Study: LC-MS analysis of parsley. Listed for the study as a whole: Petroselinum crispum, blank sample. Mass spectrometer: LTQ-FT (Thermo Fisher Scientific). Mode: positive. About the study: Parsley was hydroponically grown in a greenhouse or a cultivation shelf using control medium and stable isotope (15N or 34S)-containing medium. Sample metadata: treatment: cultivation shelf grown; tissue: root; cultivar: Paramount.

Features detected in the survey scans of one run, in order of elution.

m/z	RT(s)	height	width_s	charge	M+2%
555.900	597	2.0e4	42	-	-
638.884	599	3.1e4	42	-	-
554.899	599	2.7e4	46	-	-
610.889	599	2.6e4	44	-	-
451.950	599	2.5e4	53	-	-
481.446	599	1.8e4	42	3	-
552.932	599	1.7e4	40	-	-
337.969	599	1.5e4	40	-	-
243.001	601	6.8e4	42	1	18
401.940	601	3.0e4	48	-	-
497.910	601	3.0e4	46	-	-
710.906	601	2.9e4	44	-	-
711.904	601	2.7e4	46	-	-
516.972	601	2.3e4	46	-	-
673.218	601	1.6e4	46	-	-
639.885	603	2.6e4	42	-	-
712.905	603	2.1e4	40	-	-
668.880	603	2.1e4	48	-	-
220.981	603	2.0e4	35	-	-
481.944	603	1.9e4	38	2	-
537.935	605	1.1e5	50	-	-
581.530	605	3.0e4	28	-	-
552.454	605	2.7e4	32	-	-
526.148	605	2.6e4	40	-	-
562.950	605	2.3e4	48	-	-
480.397	605	2.2e4	42	-	-
967.414	605	2.1e4	48	-	-
612.644	605	2.1e4	48	-	-
747.084	605	2.0e4	48	-	-
748.639	605	1.9e4	46	-	-
561.194	605	1.8e4	48	-	-
502.233	605	1.7e4	28	-	-
468.914	605	1.7e4	40	-	-
560.319	605	1.7e4	46	-	-
409.230	605	1.7e4	30	-	-
669.880	605	1.6e4	42	-	-
631.935	605	1.5e4	46	-	-
309.975	607	6.2e4	50	-	-
151.035	607	4.6e4	28	1	20
402.937	607	2.9e4	50	-	-
613.833	607	2.9e4	33	-	-
843.092	607	2.8e4	44	-	-
649.940	607	2.5e4	32	-	-
311.972	607	2.5e4	50	1	-
519.210	607	2.4e4	48	-	-
750.201	607	2.4e4	44	-	-
562.070	607	2.1e4	46	-	-
677.019	607	1.9e4	44	-	-
552.434	607	1.8e4	18	-	-
675.747	607	1.7e4	46	-	-
670.877	607	1.7e4	44	-	-
1381.067	607	1.6e4	40	-	-
400.939	608	6.2e4	48	-	-
583.895	608	4.2e4	46	-	-
280.993	608	4.0e4	18	-	-
517.716	608	2.7e4	46	-	-
197.041	608	2.6e4	48	-	-
257.977	608	2.6e4	13	-	-
614.738	608	2.3e4	48	-	-
640.881	608	2.2e4	42	-	-
1120.602	608	2.1e4	46	-	-
611.890	608	1.8e4	44	-	-
1124.104	608	1.8e4	44	-	-
613.887	608	1.7e4	40	-	-
1127.627	608	1.6e4	40	-	-
219.985	608	1.6e4	32	-	-
1122.350	608	1.5e4	35	-	-
540.933	610	3.7e4	48	-	-
613.845	610	2.7e4	10	-	-
581.538	610	2.3e4	10	-	-
552.465	610	2.2e4	15	-	-
649.955	610	2.2e4	22	-	-
526.155	610	2.1e4	10	-	-
690.575	610	2.1e4	24	-	-
641.882	610	1.8e4	42	-	-
295.969	610	1.8e4	13	-	-
480.403	610	1.6e4	10	-	-
223.989	610	1.5e4	40	-	-
526.165	612	1.7e4	15	-	-
489.153	634	1.5e4	12	-	-
381.004	637	2.3e4	17	-	-
418.960	637	2.0e4	9	-	-
310.810	640	2.6e4	11	-	-
446.734	640	2.1e4	11	-	-
484.690	640	1.5e4	8	-	-
212.843	643	3.4e4	10	-	-
526.760	648	1.6e4	12	-	-
542.734	650	2.2e4	12	-	-
606.660	655	3.0e4	16	-	-
706.596	655	2.9e4	18	1	57
554.646	657	1.1e5	11	-	-
432.728	657	1.0e5	11	-	-
212.843	657	9.4e4	14	-	-
538.672	657	8.0e4	14	-	-
454.710	657	7.4e4	11	-	-
622.634	657	5.9e4	16	-	-
556.644	657	4.9e4	11	-	-
638.608	657	4.8e4	11	-	-
416.754	657	4.8e4	11	-	-
280.830	657	4.3e4	21	-	-
472.682	657	4.2e4	11	-	-
522.698	657	3.9e4	14	-	-
298.802	657	3.8e4	16	-	-
348.767	657	3.6e4	11	-	-
386.723	657	3.2e4	11	-	-
438.736	657	2.9e4	11	-	-
540.670	657	2.8e4	14	-	-
640.606	657	2.6e4	16	-	-
606.608	657	2.6e4	9	-	-
628.590	657	2.6e4	11	-	-
722.570	657	2.6e4	16	-	-
624.632	657	2.5e4	14	-	-
434.726	657	2.3e4	11	-	-
348.818	657	2.1e4	21	-	-
429.241	657	2.0e4	56	-	-
590.635	657	1.8e4	11	-	-
522.647	657	1.7e4	7	-	-
612.617	657	1.6e4	11	-	-
448.754	659	7.1e4	23	-	-
364.792	659	6.8e4	21	-	-
382.764	659	4.7e4	21	-	-
432.780	659	2.9e4	23	-	-
690.622	659	1.9e4	18	-	-
532.715	662	9.3e4	21	-	-
206.886	662	7.6e4	18	-	-
632.652	662	6.5e4	11	-	-
616.677	662	6.5e4	9	-	-
466.726	662	5.5e4	18	-	-
550.688	662	5.1e4	18	-	-
700.639	662	4.5e4	11	-	-
516.742	662	4.1e4	23	-	-
716.614	662	3.6e4	11	-	-
600.704	662	3.3e4	23	-	-
634.649	662	3.2e4	9	-	-
684.666	662	3.0e4	9	-	-
784.602	662	2.7e4	9	-	-
534.714	662	2.6e4	23	-	-
618.676	662	2.0e4	23	-	-
768.628	662	2.0e4	11	-	-
702.638	662	1.8e4	11	-	-
718.612	664	2.5e4	11	-	-
800.575	664	2.4e4	9	-	-
786.600	664	1.8e4	11	-	-
410.987	668	2.9e4	9	-	-
494.949	668	1.6e4	9	-	-
594.747	670	1.1e5	13	1	31
678.709	670	1.1e5	13	1	42
778.645	670	8.0e4	13	1	58
762.671	670	6.5e4	13	1	51
846.634	670	4.7e4	13	-	-
662.735	670	3.6e4	15	-	-
360.834	670	3.4e4	17	-	-
494.811	670	3.3e4	15	-	-
848.632	670	3.0e4	13	-	-
258.900	670	3.0e4	25	-	-
578.773	670	2.9e4	15	-	-
746.698	670	2.6e4	15	-	-
830.660	670	2.5e4	13	-	-
428.822	670	2.3e4	17	-	-
930.596	670	2.1e4	15	1	90
336.950	670	2.0e4	13	-	-
276.872	670	1.7e4	19	-	-
542.830	670	1.7e4	13	-	-
426.823	672	1.1e5	17	-	-
794.619	672	1.0e5	13	1	60
342.862	672	7.1e4	17	-	-
862.607	672	5.4e4	13	1	73
878.582	672	5.4e4	13	-	-
546.730	672	4.2e4	15	-	-
880.580	672	3.2e4	13	1	38
208.884	672	3.0e4	25	-	-
946.571	672	2.5e4	13	-	-
462.768	672	2.4e4	23	-	-
630.691	672	2.2e4	25	-	-
410.850	672	2.0e4	17	-	-
962.546	672	1.9e4	13	-	-
964.543	672	1.7e4	15	-	-
714.653	672	1.6e4	23	-	-
532.725	678	5.3e4	12	-	-
448.763	678	5.1e4	10	-	-
616.687	678	4.9e4	12	-	-
700.649	678	4.4e4	12	1	57
516.751	678	3.2e4	12	-	-
784.611	678	2.9e4	12	-	-
364.801	678	2.1e4	10	-	-
618.685	678	2.0e4	10	-	-
326.846	678	1.7e4	10	-	-
852.599	678	1.6e4	14	-	-
594.705	680	1.1e5	12	-	-
800.584	680	9.5e4	10	1	53
548.699	680	9.4e4	12	-	-
466.735	680	9.0e4	12	-	-
382.773	680	7.6e4	12	-	-
516.709	680	7.0e4	10	-	-
684.633	680	6.8e4	8	-	-
296.814	680	6.2e4	12	-	-
432.747	680	5.5e4	8	-	-
258.858	680	4.7e4	12	-	-
596.703	680	4.4e4	12	-	-
678.667	680	4.0e4	12	-	-
886.545	680	3.8e4	10	-	-
550.697	680	3.5e4	12	-	-
600.713	680	3.4e4	10	-	-
768.596	680	3.4e4	8	-	-
432.789	680	3.2e4	10	-	-
806.551	680	3.2e4	8	-	-
344.818	680	3.1e4	12	-	-
394.791	680	3.1e4	8	-	-
684.675	680	3.0e4	14	-	-
686.630	680	2.6e4	8	-	-
600.671	680	2.4e4	8	-	-
646.676	680	2.3e4	8	-	-
768.637	680	2.3e4	12	-	-
212.852	680	2.2e4	12	-	-
890.513	680	2.1e4	8	-	-
518.707	680	2.0e4	12	-	-
680.665	680	2.0e4	12	-	-
868.573	680	2.0e4	14	-	-
808.550	680	1.9e4	8	-	-
786.609	680	1.8e4	12	-	-
770.593	680	1.8e4	8	-	-
686.673	680	1.8e4	12	-	-
227.116	682	9.4e4	10	1	-
884.547	682	3.6e4	12	-	-
968.509	682	2.5e4	12	-	-
970.507	682	2.3e4	12	-	-
311.078	685	7.4e4	10	-	-
395.039	685	5.0e4	10	-	-
479.001	685	3.4e4	8	-	-
562.963	685	2.7e4	8	-	-
646.924	685	2.0e4	8	-	-
380.998	685	1.6e4	6	-	-
542.718	685	1.6e4	23	-	-
213.075	687	1.7e4	8	-	-
613.841	687	1.5e4	29	-	-
208.973	691	3.0e4	9	-	-
381.080	693	1.7e4	9	-	-
277.140	693	1.6e4	9	-	-
395.059	695	5.1e4	11	1	-
557.111	697	3.6e4	15	1	-
279.130	697	2.9e4	8	-	-
490.140	697	2.5e4	8	-	-
265.112	697	2.4e4	8	-	-
652.193	697	1.6e4	6	-	-
393.126	699	5.9e4	10	-	-
362.132	699	2.6e4	8	-	-
407.106	699	1.8e4	8	-	-
541.127	699	1.6e4	8	-	-
331.101	699	1.6e4	8	-	-
638.194	701	1.0e5	10	-	-
492.125	701	5.7e4	10	1	-
590.102	701	3.1e4	13	1	-
613.818	701	2.9e4	32	-	-
552.440	701	2.4e4	17	-	-
649.926	701	2.2e4	10	-	-
665.201	701	2.2e4	13	-	-
399.144	701	1.7e4	13	-	-
526.130	701	1.7e4	28	-	-
813.295	703	3.4e4	15	1	-
853.373	703	2.9e4	22	-	-
921.765	703	2.7e4	11	3	-
293.140	703	2.3e4	8	-	-
690.545	703	2.2e4	24	-	-
526.136	703	2.1e4	20	-	-
561.237	703	2.1e4	24	-	-
480.386	703	1.9e4	22	-	-
926.408	703	1.7e4	18	2	-
824.383	703	1.6e4	9	-	-
707.305	706	2.6e4	20	2	-
861.388	706	2.3e4	9	1	-
614.738	706	2.3e4	50	-	-
330.142	706	2.0e4	16	-	-
612.644	706	2.0e4	48	-	-
959.102	706	2.0e4	14	-	-
526.121	706	1.9e4	11	-	-
873.409	706	1.9e4	14	-	-
677.019	706	1.8e4	42	-	-
910.076	706	1.8e4	14	-	-
1019.475	706	1.6e4	14	-	-
673.218	706	1.6e4	34	-	-
147.076	708	1.1e5	22	1	-
613.803	708	3.3e4	9	-	-
581.495	708	2.9e4	13	-	-
552.425	708	2.8e4	9	-	-
519.210	708	2.8e4	32	1	-
649.905	708	2.7e4	13	-	-
562.950	708	2.4e4	46	-	-
750.201	708	2.4e4	36	-	-
780.337	708	2.1e4	22	2	-
562.071	708	2.1e4	45	-	-
516.971	708	2.1e4	42	-	-
675.747	708	1.7e4	38	-	-
441.942	708	1.7e4	11	-	-
736.562	708	1.7e4	11	-	-
481.133	708	1.5e4	38	-	-
731.350	710	9.6e4	16	2	-
926.108	710	9.4e4	14	3	-
1023.486	710	9.0e4	14	3	-
828.729	710	8.9e4	14	3	-
804.385	710	7.9e4	14	2	-
878.086	710	7.8e4	14	-	-
974.797	710	6.9e4	14	3	-
950.452	710	5.5e4	14	2	-
877.920	710	4.8e4	14	2	-
658.316	710	3.9e4	18	2	-
1169.553	710	3.5e4	9	1	-
1120.865	710	3.4e4	12	3	-
512.248	710	3.0e4	16	2	-
1170.223	710	2.9e4	14	-	-
843.092	710	2.8e4	44	-	-
581.519	710	2.7e4	20	-	-
962.238	710	2.5e4	38	-	-
1096.519	710	2.4e4	9	2	-
1206.569	710	2.1e4	12	-	-
1267.265	710	2.0e4	12	1	-
1218.243	710	2.0e4	12	3	-
1243.090	710	2.0e4	9	-	-
959.670	710	2.0e4	36	-	-
967.414	710	2.0e4	42	-	-
747.084	710	1.9e4	36	-	-
649.916	710	1.9e4	22	-	-
748.639	710	1.7e4	34	-	-
1169.804	710	1.6e4	9	2	-
780.040	712	4.6e4	16	3	-
1072.176	712	3.8e4	14	3	-
1023.987	712	3.4e4	14	2	-
1169.887	712	3.4e4	12	1	-
613.828	712	3.0e4	26	-	-
439.214	712	2.9e4	16	-	-
517.715	712	2.7e4	46	-	-
964.819	712	2.7e4	38	-	-
526.142	712	2.5e4	24	-	-
1206.320	712	2.1e4	7	-	-
1279.603	712	2.0e4	10	-	-
480.392	712	2.0e4	30	-	-
1170.054	712	1.8e4	12	2	-
560.319	712	1.8e4	36	-	-
910.412	712	1.7e4	18	-	-
958.767	712	1.6e4	16	-	-
861.723	715	2.8e4	16	-	-
1120.601	715	2.1e4	34	-	-
561.193	715	2.0e4	36	-	-
1124.103	715	1.9e4	34	-	-
552.454	715	1.8e4	17	-	-
1127.628	715	1.7e4	34	-	-
1007.791	715	1.7e4	14	-	-
862.056	715	1.6e4	16	-	-
959.435	715	1.5e4	16	-	-
634.271	717	4.0e4	24	2	-
581.510	717	2.0e4	31	-	-
493.133	720	8.1e4	28	1	6
1178.423	720	3.0e4	13	1	-
537.190	722	3.5e4	13	1	-
503.171	724	8.6e4	14	-	-
148.060	724	3.9e4	8	-	-
258.110	724	2.6e4	12	-	-
448.132	724	2.0e4	14	-	-
591.110	724	1.9e4	12	-	-
613.837	724	1.7e4	22	-	-
621.233	726	1.6e4	10	-	-
489.192	727	8.3e4	12	1	8
148.060	727	4.8e4	16	-	-
531.111	729	2.5e4	10	-	-
566.136	729	2.1e4	10	-	-
563.228	729	2.0e4	10	1	-
295.113	729	1.9e4	8	-	-
530.103	729	1.7e4	10	-	-
642.130	729	1.5e4	8	-	-
666.206	731	1.0e5	10	1	5
221.042	731	3.3e4	10	-	-
148.061	731	3.0e4	12	-	-
419.084	731	2.4e4	14	1	-
418.155	731	2.4e4	14	1	-
622.217	731	2.1e4	12	1	-
613.845	731	1.7e4	14	-	-
564.212	733	6.4e4	10	1	-
489.114	733	1.6e4	14	-	-
517.061	735	2.1e4	12	1	-
388.145	735	1.7e4	16	-	-
581.542	735	1.5e4	10	-	-
221.042	737	6.2e4	14	1	-
392.125	737	4.0e4	16	2	-
389.123	737	1.9e4	14	-	-
455.116	737	1.5e4	10	-	-
418.076	739	4.8e4	14	1	6
281.063	739	2.9e4	19	-	-
301.085	739	2.5e4	14	2	-
200.113	739	2.4e4	19	-	-
478.176	739	2.1e4	12	-	-
520.187	739	1.6e4	17	-	-
362.166	741	4.5e4	13	1	-
996.361	741	2.9e4	11	1	-
638.214	744	1.1e5	11	1	3
887.264	744	8.9e4	11	1	-
866.335	744	4.7e4	11	1	-
462.131	744	4.2e4	13	2	-
704.202	744	1.7e4	8	2	-
687.255	746	8.0e4	13	1	-
441.100	746	6.3e4	16	1	-
624.235	746	6.1e4	16	1	-
